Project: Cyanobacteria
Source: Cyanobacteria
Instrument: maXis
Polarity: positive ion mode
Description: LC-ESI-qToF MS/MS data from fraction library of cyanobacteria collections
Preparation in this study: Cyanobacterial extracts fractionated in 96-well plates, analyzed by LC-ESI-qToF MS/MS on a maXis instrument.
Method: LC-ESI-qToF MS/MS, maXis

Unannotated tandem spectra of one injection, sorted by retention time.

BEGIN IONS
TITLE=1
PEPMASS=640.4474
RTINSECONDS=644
158.9634 7
165.1629 5
191.1524 7
215.1867 8
216.9215 7
226.9562 7
265.9669 6
293.2853 6
299.0634 6
301.1735 6
336.2355 6
404.9290 6
443.2769 7
480.7489 6
500.9114 6
511.4383 6
529.8705 6
592.1122 6
620.2858 8
629.4451 7
634.8694 6
634.9647 6
637.3873 9
637.4885 6
637.9677 5
638.3872 6
638.4340 9
640.4391 100
END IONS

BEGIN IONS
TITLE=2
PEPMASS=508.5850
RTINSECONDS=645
169.0890 7
173.0770 7
226.9211 9
226.9574 7
254.2910 6
257.2690 5
270.3112 7
287.1518 7
303.2665 7
305.8959 7
309.1872 6
316.1197 6
320.8399 5
335.2032 5
374.8863 5
412.3110 6
437.0771 7
437.2350 9
438.2304 6
441.3011 28
442.3063 6
464.3628 6
466.5033 5
496.8170 6
503.9669 5
506.3838 6
506.5226 9
508.5824 100
END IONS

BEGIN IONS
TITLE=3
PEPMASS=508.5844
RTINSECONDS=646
109.0997 6
130.0710 5
157.0992 5
161.1007 5
184.8866 9
220.1693 6
226.9599 6
243.1167 6
254.2795 5
256.2915 6
257.3134 5
258.2849 6
260.8918 6
261.1234 5
284.3055 6
306.8943 5
371.1766 6
399.9059 6
422.3898 5
438.2321 8
439.1508 5
441.2954 25
442.2973 10
443.2104 5
506.3105 5
506.4285 6
506.5577 6
508.5800 100
END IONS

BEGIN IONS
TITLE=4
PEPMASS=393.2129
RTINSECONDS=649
100.0750 5
105.0694 6
107.0905 5
133.0914 6
134.0989 6
149.0246 6
157.1467 5
157.8660 6
158.9646 10
190.1301 4
216.1919 8
222.0981 10
223.0951 6
226.9509 5
259.0179 5
350.9724 6
390.1870 6
391.3255 5
393.2085 100
END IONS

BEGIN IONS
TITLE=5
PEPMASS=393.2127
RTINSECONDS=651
89.0594 8
134.1658 7
149.0247 8
159.9711 6
161.0932 6
188.9819 6
215.0903 6
222.0965 15
226.9514 5
238.0696 6
254.9821 5
267.1950 6
373.2234 6
390.1794 6
391.1589 4
391.1924 10
391.3146 10
393.2092 100
END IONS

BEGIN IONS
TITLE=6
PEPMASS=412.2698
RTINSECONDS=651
107.9884 15
111.0459 20
151.0733 35
167.9909 19
177.0824 15
181.0505 16
191.1040 17
205.1250 17
237.2228 15
244.0792 94
245.0818 23
247.2053 18
262.0766 15
275.1093 14
302.1862 15
309.1697 17
311.1149 13
311.1501 16
332.9625 18
343.2196 15
366.3743 13
369.1322 15
371.1640 38
372.1668 13
372.9313 15
410.2607 16
410.4690 17
412.2653 100
END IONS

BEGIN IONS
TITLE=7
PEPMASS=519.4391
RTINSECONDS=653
199.0554 40
221.9689 38
226.9476 36
245.0075 47
249.0615 40
250.9969 35
270.3091 38
324.2968 39
330.2302 40
337.8469 41
348.3531 46
380.8328 38
405.8388 38
415.3804 34
436.3207 36
441.3042 63
455.3132 100
456.3207 38
469.8929 38
477.3108 67
478.3114 45
480.5112 50
485.2872 40
516.8350 44
517.3680 79
517.4199 41
517.5113 56
519.4366 56
END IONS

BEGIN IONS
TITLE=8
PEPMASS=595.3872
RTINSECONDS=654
131.0923 9
156.0560 8
201.1104 8
226.9555 13
243.1253 11
277.0837 8
283.2665 8
286.7373 8
312.1972 10
319.2264 13
320.8636 10
341.2086 100
343.2158 8
347.1783 11
362.9265 14
444.1374 9
447.9035 9
456.3048 11
456.8436 11
473.1599 8
510.2596 10
525.2872 12
525.4450 10
526.2984 21
553.4128 8
592.3820 16
593.3636 8
595.3820 88
END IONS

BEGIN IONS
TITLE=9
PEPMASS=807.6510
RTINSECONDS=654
136.1232 9
145.9567 8
158.9681 9
177.0983 10
198.9795 11
200.9524 9
217.9838 7
226.9509 23
232.9113 10
236.0534 8
263.9065 9
285.1689 8
362.9244 14
391.3244 9
412.2708 9
415.3189 100
415.3811 9
416.3225 18
417.3294 18
421.2294 9
430.9229 9
431.9191 9
545.3659 8
583.3790 9
602.4577 11
633.5060 8
669.4733 8
803.4944 10
END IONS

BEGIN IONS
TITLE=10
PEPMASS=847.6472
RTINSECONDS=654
150.0607 9
200.9524 8
226.2741 10
226.9474 27
241.0701 9
265.9571 8
293.1490 9
362.9263 12
363.1382 8
365.1245 9
371.1847 10
373.3505 8
415.3177 100
416.3230 26
417.1587 9
430.9057 20
438.1640 8
454.5238 10
455.3162 17
456.3169 12
498.8866 9
504.9461 8
524.8247 9
543.7265 9
626.5721 8
775.9813 8
845.5434 14
845.6944 9
END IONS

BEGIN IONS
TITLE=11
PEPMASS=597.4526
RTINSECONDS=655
121.0671 4
158.9636 5
172.1254 3
200.9496 3
226.9544 14
283.1360 3
294.9348 8
303.2564 3
341.2076 77
342.2109 24
343.2167 6
362.9292 22
373.9661 3
409.2216 3
430.9156 6
437.2481 3
455.3048 4
456.8291 4
457.3168 3
531.3513 3
541.2976 3
554.5044 4
579.4536 3
594.3538 3
594.4055 3
595.3821 29
595.8605 4
597.4476 100
END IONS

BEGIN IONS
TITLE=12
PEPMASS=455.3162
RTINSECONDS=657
225.1199 1
226.9422 1
227.2601 1
239.1327 1
244.0806 1
246.1051 1
250.9242 1
250.9463 2
252.8829 1
255.0694 1
259.0854 1
259.2841 1
283.3302 1
301.1700 1
304.2622 1
412.2691 3
413.2630 2
419.2710 1
420.4578 1
424.4543 1
452.5089 2
453.0865 1
453.2156 2
453.2857 2
453.3227 1
453.3401 1
453.5129 1
455.3123 100
END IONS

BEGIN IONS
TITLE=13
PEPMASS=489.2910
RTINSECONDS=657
153.1606 8
166.0901 8
174.9411 9
216.9214 12
226.9518 29
248.9137 10
281.9015 13
336.9218 17
351.0138 11
352.8022 12
352.8906 10
421.2335 9
425.1476 9
431.7553 9
446.0983 11
452.2098 13
453.3078 47
454.3125 24
455.3065 11
471.4514 9
475.8868 11
485.7855 9
486.2928 21
486.4956 13
486.7957 11
487.3229 27
487.3669 54
489.2858 100
END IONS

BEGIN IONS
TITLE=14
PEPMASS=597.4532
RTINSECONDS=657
122.0963 7
128.1445 9
156.0435 7
158.9602 15
185.1331 10
213.0752 10
224.2786 8
226.9525 18
251.1260 8
331.1673 7
341.2085 16
362.1831 8
362.9252 10
399.3176 10
404.2083 10
430.9157 16
455.3150 7
459.9199 8
464.5025 9
466.3574 9
469.1380 8
471.0712 10
472.2512 8
490.7143 10
501.4281 7
509.2755 15
526.2864 9
595.3782 100
END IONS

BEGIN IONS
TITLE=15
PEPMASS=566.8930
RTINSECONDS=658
154.1103 10
156.1355 11
158.9648 20
216.9331 11
226.9506 78
237.1524 10
251.2837 11
278.1779 11
282.3090 10
294.9334 27
362.9274 87
363.9279 10
364.9240 14
388.8557 17
397.2164 10
430.9144 100
431.9177 19
432.9088 19
488.4303 15
498.9005 30
499.3712 11
500.3570 12
529.3161 10
563.3493 11
564.3336 11
564.3711 12
565.2951 14
565.3343 19
END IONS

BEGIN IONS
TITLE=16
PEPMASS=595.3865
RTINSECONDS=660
122.0934 17
155.1076 10
172.1174 9
184.8872 13
197.9728 10
226.9500 33
281.2034 11
301.2285 9
313.3374 9
320.8647 9
362.9232 15
388.8488 21
456.8386 9
472.9129 11
494.5660 9
525.2851 22
529.3159 9
532.3652 9
592.3494 12
592.3965 9
592.4335 11
592.4802 10
593.3615 12
593.4375 23
593.4675 12
593.6381 14
593.8409 9
595.3832 100
END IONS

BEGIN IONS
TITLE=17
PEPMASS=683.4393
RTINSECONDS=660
136.1069 7
158.9658 14
161.1311 8
187.1478 8
196.1261 7
226.9512 23
229.1993 7
243.9492 7
321.2649 7
335.2214 6
345.9683 7
356.0692 7
386.3401 7
388.2828 7
432.0942 8
471.8488 7
496.3292 7
549.3514 9
549.8506 7
563.4158 7
613.3532 7
614.3304 6
619.4582 7
642.9077 7
679.4173 8
681.2690 9
681.4741 9
683.4359 100
END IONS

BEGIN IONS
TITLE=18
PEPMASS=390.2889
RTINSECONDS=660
118.0747 43
123.1033 69
149.0238 42
156.1357 40
172.1148 42
184.8865 43
222.0974 90
223.0978 100
224.0938 40
226.9522 55
252.8832 50
287.1451 48
320.1451 50
320.8648 42
331.3302 58
345.3355 45
352.1070 55
END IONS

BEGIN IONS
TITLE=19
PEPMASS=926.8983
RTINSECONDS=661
158.9634 15
226.9529 17
282.8913 9
294.9405 9
317.9233 9
321.9781 10
329.4057 10
339.3077 11
455.3216 10
456.3372 10
456.8390 10
460.1161 9
469.3533 11
494.5636 100
495.5676 14
509.5751 9
510.6055 9
518.2523 9
627.9476 9
643.1095 9
651.8640 13
653.4468 9
658.4677 14
663.4308 9
770.2811 9
859.5411 12
921.9824 11
923.0078 21
END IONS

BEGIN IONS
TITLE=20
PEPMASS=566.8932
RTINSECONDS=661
138.1019 5
158.9654 15
203.0769 5
212.2366 5
226.9523 50
263.2088 5
265.9597 6
285.1288 5
294.9435 22
327.1920 5
362.9250 44
363.9357 6
364.8662 5
401.9318 5
411.1969 8
430.6769 5
430.9147 100
431.9235 9
455.8702 5
497.9895 5
498.9115 8
504.2848 5
529.3011 6
564.3512 7
564.4988 6
564.6157 10
565.2605 5
565.3741 11
END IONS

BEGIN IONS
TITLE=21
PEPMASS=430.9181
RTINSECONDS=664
90.0164 7
90.9706 6
129.9807 6
132.8486 5
150.1367 6
158.9661 19
214.9858 6
226.9514 100
227.9524 9
228.9620 8
235.2077 6
240.0890 7
252.8765 4
283.1869 5
320.8659 7
362.9227 11
363.1316 5
372.0490 5
374.2596 6
389.1748 6
391.3569 6
428.3122 10
429.3174 27
END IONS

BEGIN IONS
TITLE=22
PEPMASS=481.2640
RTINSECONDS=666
95.0878 5
143.0882 4
156.1407 5
158.9672 5
197.9732 5
215.0673 4
243.1080 4
256.2617 4
273.1689 4
310.1509 5
378.6845 4
405.3158 4
420.2788 5
437.3318 4
441.2980 12
441.3350 5
442.3090 11
443.3358 4
461.3986 4
463.3672 5
464.8078 5
477.2387 4
478.1570 4
478.2669 5
478.3957 7
479.2172 7
479.2789 4
481.2624 100
END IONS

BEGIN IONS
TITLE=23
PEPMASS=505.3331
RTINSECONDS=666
109.1000 39
116.0551 54
140.0406 35
172.1151 32
227.1224 36
251.0318 32
263.0647 95
299.9904 33
315.2398 34
318.0134 34
320.8667 35
321.8716 33
335.2768 31
354.3820 34
369.8368 47
371.1642 31
390.8639 34
391.3368 34
405.3101 33
437.2421 53
441.2978 34
462.3396 37
465.3744 41
466.8826 31
475.9006 34
502.4321 36
502.4966 100
503.2828 66
END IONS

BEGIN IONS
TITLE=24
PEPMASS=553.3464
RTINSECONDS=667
226.9499 2
282.3124 2
441.2130 7
442.2339 2
497.2783 100
498.2811 38
499.2837 7
500.2791 2
538.2988 2
549.3773 2
550.3825 3
550.6326 4
551.3539 13
551.4374 3
551.8220 3
END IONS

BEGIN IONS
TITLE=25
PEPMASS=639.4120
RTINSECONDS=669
119.0843 10
180.1436 9
226.9490 14
228.1637 9
272.1920 9
283.2643 9
301.1349 9
301.2178 9
303.1414 8
309.2358 10
311.2936 10
315.2388 8
350.2493 8
421.2777 8
426.2638 9
434.3018 10
448.2861 9
452.3659 9
469.3140 9
483.2429 8
531.3510 9
569.3184 26
570.3001 9
591.2930 8
636.4470 14
636.4827 9
637.4681 13
639.4072 100
END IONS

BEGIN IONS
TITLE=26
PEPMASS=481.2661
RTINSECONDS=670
146.1104 5
147.0815 5
150.0238 6
167.0350 6
219.2105 5
228.2268 6
279.1230 5
307.2476 5
340.3493 5
365.3194 4
381.2904 5
383.3396 4
411.1233 5
413.2776 6
414.2688 4
415.3551 5
424.3224 4
435.3676 5
441.2999 14
442.2979 11
471.2302 4
477.3894 5
478.3988 4
479.2427 5
479.3520 9
479.4104 5
479.4920 5
481.2608 100
END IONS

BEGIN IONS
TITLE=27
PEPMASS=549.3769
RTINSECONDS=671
130.0798 18
158.9856 20
171.0665 21
172.1148 19
189.0966 18
199.0942 18
209.0393 18
217.1350 18
219.1397 20
242.9307 18
282.3155 29
293.1723 18
304.2269 18
311.9927 19
349.2294 18
464.5145 18
469.3217 20
471.4678 20
478.3465 20
481.2700 22
488.3743 18
503.2650 18
503.4079 21
521.3643 19
546.3414 21
546.4033 36
547.3947 41
549.3726 100
END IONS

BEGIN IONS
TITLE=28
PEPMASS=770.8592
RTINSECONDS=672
118.0228 12
129.9894 14
158.9635 43
166.0439 15
224.0670 14
226.9524 100
227.1940 12
227.9642 15
229.0788 13
362.9322 25
365.1928 12
378.8155 12
396.1937 12
404.9167 13
430.9102 25
439.8485 12
482.7537 12
494.5673 13
498.9003 39
517.9489 13
520.3295 12
551.3218 12
566.8844 22
585.3947 15
704.4247 12
704.4723 13
705.4816 12
767.4883 13
END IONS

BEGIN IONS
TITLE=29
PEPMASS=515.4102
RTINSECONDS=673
57.9467 8
86.0594 7
107.9720 12
158.9660 6
161.1313 7
193.1196 54
194.1208 10
211.1681 7
231.0769 8
237.1124 71
238.1142 7
239.0567 7
242.9186 9
257.1576 9
265.7821 6
309.9895 8
312.9223 6
332.6942 8
379.9249 9
405.3138 7
471.3280 7
500.4219 8
512.3347 8
512.5755 10
513.3203 17
513.4156 12
513.4705 7
515.4039 100
END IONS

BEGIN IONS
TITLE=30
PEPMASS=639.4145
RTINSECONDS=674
107.0496 7
133.9840 8
157.0996 7
185.0061 9
227.9509 8
245.0886 8
268.1592 8
271.2413 7
279.2315 7
284.1652 8
302.2108 8
328.1540 10
336.9258 7
377.1870 7
432.9185 7
553.2963 13
569.3126 8
572.4900 8
602.5218 9
636.2284 9
636.4429 9
636.4761 23
636.6934 8
637.2591 9
637.3194 12
637.4032 15
637.4620 11
639.4066 100
END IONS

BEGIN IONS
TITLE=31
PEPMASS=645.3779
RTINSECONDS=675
122.0935 6
216.9274 7
220.0752 7
226.9498 10
254.1250 7
262.2152 7
262.8666 6
265.9767 7
301.1207 12
320.2417 9
332.1607 6
373.3776 8
385.3906 6
417.2728 7
428.2270 9
456.2523 22
478.3215 6
489.2354 11
506.3293 6
557.2496 7
565.2698 6
581.3669 6
599.4868 6
641.4182 7
641.4609 7
641.9550 7
643.3669 10
645.3728 100
END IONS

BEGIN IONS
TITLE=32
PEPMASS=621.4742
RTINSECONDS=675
138.0311 15
139.0390 9
149.1309 10
159.0688 10
173.0761 14
188.1677 10
190.1357 9
192.1057 8
211.0591 11
226.9456 13
296.3336 10
309.1875 9
311.2950 9
313.2744 9
324.1893 9
340.3623 12
362.9185 9
387.1798 10
408.2705 9
420.8896 14
544.5393 8
547.3948 34
548.4521 9
603.4764 12
618.3795 10
619.3880 15
619.4874 13
621.4691 100
END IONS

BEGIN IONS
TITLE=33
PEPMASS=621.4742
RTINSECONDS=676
138.0271 10
151.0743 6
157.1345 6
222.1321 7
225.0724 6
226.9488 10
253.1013 6
282.1993 7
335.2184 8
379.2849 6
407.2763 17
408.2816 7
419.2430 7
426.2649 7
431.2638 7
478.3623 9
481.2692 7
492.5486 8
547.3986 24
549.3803 6
555.0018 7
577.3050 7
585.8675 7
603.4534 9
618.4819 13
619.4232 12
619.4415 7
621.4671 100
END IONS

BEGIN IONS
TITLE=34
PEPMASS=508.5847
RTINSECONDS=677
156.0735 6
158.9685 8
172.1142 14
226.2653 6
236.0689 9
238.0024 8
256.3014 6
287.1435 7
299.9959 24
302.0070 6
320.0072 22
321.0187 8
331.0011 6
339.1946 7
360.8969 9
371.1599 11
384.1688 7
395.2322 7
416.0096 6
429.2451 6
437.2199 9
468.1990 8
469.3257 21
469.3681 14
470.1723 10
477.2560 8
505.3000 8
508.5797 100
END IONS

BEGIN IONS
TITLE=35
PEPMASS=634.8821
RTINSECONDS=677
80.9262 21
158.9622 40
177.1091 19
189.0835 20
226.9500 84
243.0769 18
283.2668 19
294.9547 19
313.2252 17
348.2678 18
362.9249 49
417.2608 17
419.2723 19
430.9120 100
431.2782 67
431.9170 21
433.3008 25
470.3534 19
498.8991 24
529.3168 17
558.5144 16
569.3104 26
585.4362 17
596.3287 19
615.4510 18
620.6932 17
631.4401 22
632.4652 24
END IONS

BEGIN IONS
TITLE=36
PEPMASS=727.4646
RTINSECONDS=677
80.0478 11
93.9790 9
158.9620 10
163.0698 9
180.0720 10
221.1188 12
226.9593 17
240.1750 10
250.9623 11
279.1385 9
279.2017 10
293.2106 9
352.8998 9
371.1646 9
389.8380 10
462.4079 10
487.3057 9
495.3816 9
524.8298 14
559.3519 13
605.7358 10
680.5706 9
685.4332 40
685.9028 9
686.4637 15
725.4655 10
725.5392 29
727.4543 100
END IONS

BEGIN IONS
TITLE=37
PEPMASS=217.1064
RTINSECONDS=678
175.1468 4
215.0883 5
215.1208 6
215.1521 5
217.1043 100
END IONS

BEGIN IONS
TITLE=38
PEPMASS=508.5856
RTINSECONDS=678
156.0662 8
172.1154 29
204.0824 21
226.9546 8
235.0977 15
239.9347 9
254.0682 8
254.2735 9
287.1458 8
300.0020 15
300.9979 8
318.0068 18
320.0071 11
328.0041 14
357.0774 10
361.7976 8
437.2280 13
438.2418 8
456.5211 9
465.3703 8
469.3648 20
470.1717 11
470.3558 16
505.4079 11
505.5287 8
506.3434 9
506.3837 11
508.5815 100
END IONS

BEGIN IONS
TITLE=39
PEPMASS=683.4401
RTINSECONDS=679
154.9122 7
156.1333 6
177.1543 7
211.1308 7
219.1376 6
236.1364 6
237.0763 7
239.2385 9
298.3073 7
316.8180 6
352.8066 7
367.2184 7
430.2563 7
477.0303 6
504.0531 6
513.3854 9
518.2581 6
519.2554 6
534.4304 6
541.3263 7
552.3704 7
571.3816 6
617.4454 7
624.3336 7
640.2426 6
647.4438 6
679.4636 7
683.4375 100
END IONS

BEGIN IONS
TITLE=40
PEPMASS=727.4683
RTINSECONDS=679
108.0528 8
120.0403 9
155.1055 8
178.1358 8
194.9994 8
224.1390 10
247.1183 11
257.1547 8
259.2462 10
281.0873 8
283.2269 8
303.1113 9
326.8721 9
373.2258 8
401.2695 8
469.3631 8
480.9941 9
496.2550 9
509.3816 13
621.4619 20
657.3784 13
658.3916 9
685.2776 10
685.4359 25
686.4467 10
687.4419 8
724.4781 13
727.4600 100
END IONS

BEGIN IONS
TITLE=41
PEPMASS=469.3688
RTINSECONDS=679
107.0846 2
111.0397 2
150.0884 2
156.1332 2
165.1682 2
177.1304 2
178.1197 2
180.1388 2
196.1293 2
200.9583 2
204.0965 3
213.1104 2
249.0711 2
254.0814 2
255.0779 2
265.9609 3
299.9938 2
333.9588 2
367.0785 2
369.1978 2
411.7987 2
451.3900 3
466.3107 2
466.5326 6
466.8309 2
467.2395 3
467.3726 8
469.3649 100
END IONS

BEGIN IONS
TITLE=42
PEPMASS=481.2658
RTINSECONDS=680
137.0655 8
149.0217 7
157.1395 9
181.1901 9
191.0068 9
210.1889 7
213.0465 8
226.9545 15
227.0294 7
239.1460 7
242.2770 9
243.2818 7
268.1528 9
314.9042 7
344.1426 8
349.1859 7
353.1990 7
385.2189 7
393.2249 11
440.3653 8
441.2996 33
449.2572 7
478.2740 7
478.3875 11
479.1852 7
479.2669 7
479.3877 9
481.2614 100
END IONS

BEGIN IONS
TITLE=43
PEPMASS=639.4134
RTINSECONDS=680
123.0792 8
155.0806 11
158.9640 10
159.0790 8
206.1173 9
241.2156 10
259.1691 8
265.9648 11
275.3310 8
312.3050 9
317.2253 9
346.2874 14
364.9349 10
371.1660 10
401.3051 9
433.3018 10
469.3565 14
471.3699 10
511.5829 8
569.3125 13
570.3173 24
593.5133 9
635.4772 9
635.5974 10
636.4196 10
637.2543 11
637.4384 13
639.4047 100
END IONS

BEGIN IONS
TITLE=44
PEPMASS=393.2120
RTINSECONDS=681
144.9848 7
158.9607 5
167.0356 5
172.1182 6
189.0863 6
201.1587 6
220.1316 5
226.9520 9
308.0795 4
338.3926 8
362.2027 7
391.1861 7
391.3172 5
393.2086 100
END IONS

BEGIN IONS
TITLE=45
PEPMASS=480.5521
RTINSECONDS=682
137.0143 8
148.0491 8
164.9228 9
167.0305 9
191.1720 12
209.1141 10
217.1036 9
254.2871 9
257.3174 10
268.1301 10
275.1132 12
355.2601 35
369.2783 8
389.2059 11
409.2987 8
413.2784 10
434.3777 9
434.8674 8
438.1731 8
440.9646 9
441.3003 12
442.3091 13
477.2733 11
477.3389 10
477.3824 9
477.7782 8
478.2371 9
480.5486 100
END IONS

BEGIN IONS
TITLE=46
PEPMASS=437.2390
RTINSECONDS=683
129.9828 7
144.1017 8
185.8923 8
229.1363 6
232.9784 6
252.8730 6
285.2835 5
313.0878 7
320.8546 7
352.1072 8
371.1606 6
419.4385 5
430.1856 5
434.2861 6
434.4023 7
434.7466 6
435.2212 5
435.3942 9
437.2329 100
END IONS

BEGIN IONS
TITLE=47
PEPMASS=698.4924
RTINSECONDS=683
122.1096 11
158.9651 9
226.9516 64
227.1133 8
233.1364 9
271.0643 10
275.1262 8
303.2323 8
315.2255 9
333.2026 12
343.8619 8
362.9298 9
430.9188 29
434.9500 11
441.2819 9
479.3451 9
482.1685 8
482.4220 9
498.9020 20
563.3876 8
566.8959 30
613.4849 9
618.9539 8
655.4640 9
694.5929 12
695.4106 8
695.4589 8
698.4860 100
END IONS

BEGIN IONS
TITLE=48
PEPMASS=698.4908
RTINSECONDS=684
148.0925 7
156.1306 7
158.9674 15
163.0647 6
176.1172 6
186.1366 7
226.9504 34
231.1380 7
244.9982 7
247.1398 6
249.1840 7
251.1767 7
305.1692 7
362.9288 17
430.9107 27
460.2831 7
498.9061 13
525.3267 9
566.8958 13
567.9037 7
630.5793 6
634.5237 7
634.8790 9
656.9525 8
695.3604 6
696.4035 6
696.4915 6
698.4865 100
END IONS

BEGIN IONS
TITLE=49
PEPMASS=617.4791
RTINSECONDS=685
137.0980 16
207.1011 63
226.9509 29
229.0700 17
241.1435 16
249.2217 17
263.1230 16
305.2769 15
309.2408 23
313.2755 24
341.2134 17
352.7949 18
362.2819 15
407.2754 16
431.4744 15
441.2567 15
457.2735 15
489.3753 16
519.3607 100
543.0124 15
551.3831 23
603.4550 45
614.3450 31
615.3415 16
615.4166 17
615.4580 20
615.4669 21
615.6161 18
END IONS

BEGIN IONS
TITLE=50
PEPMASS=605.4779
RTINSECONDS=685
184.0194 7
200.9564 6
226.9556 10
265.9675 20
284.2895 9
302.2628 6
319.2632 8
333.9639 7
355.0746 7
362.9278 7
390.0228 7
401.9359 20
469.7984 7
472.9070 10
486.7463 6
525.3955 7
562.3838 13
563.3842 24
564.4208 8
574.3966 7
602.3815 11
602.4716 13
602.5540 10
603.3712 14
603.4219 17
603.4577 23
603.9298 6
605.4747 100
END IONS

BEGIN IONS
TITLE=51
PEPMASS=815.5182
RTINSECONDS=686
172.0342 7
190.1276 8
200.1691 7
224.1329 7
226.9508 15
227.9550 7
242.9187 8
250.2503 7
265.9714 7
270.9666 8
302.2005 6
305.1972 6
362.9150 6
393.3156 8
404.8934 6
429.2864 6
448.8902 6
524.4333 6
541.9351 7
565.9518 6
605.4274 7
629.3759 6
645.4749 6
645.9149 6
661.7978 6
747.7965 6
792.0090 6
815.5127 100
END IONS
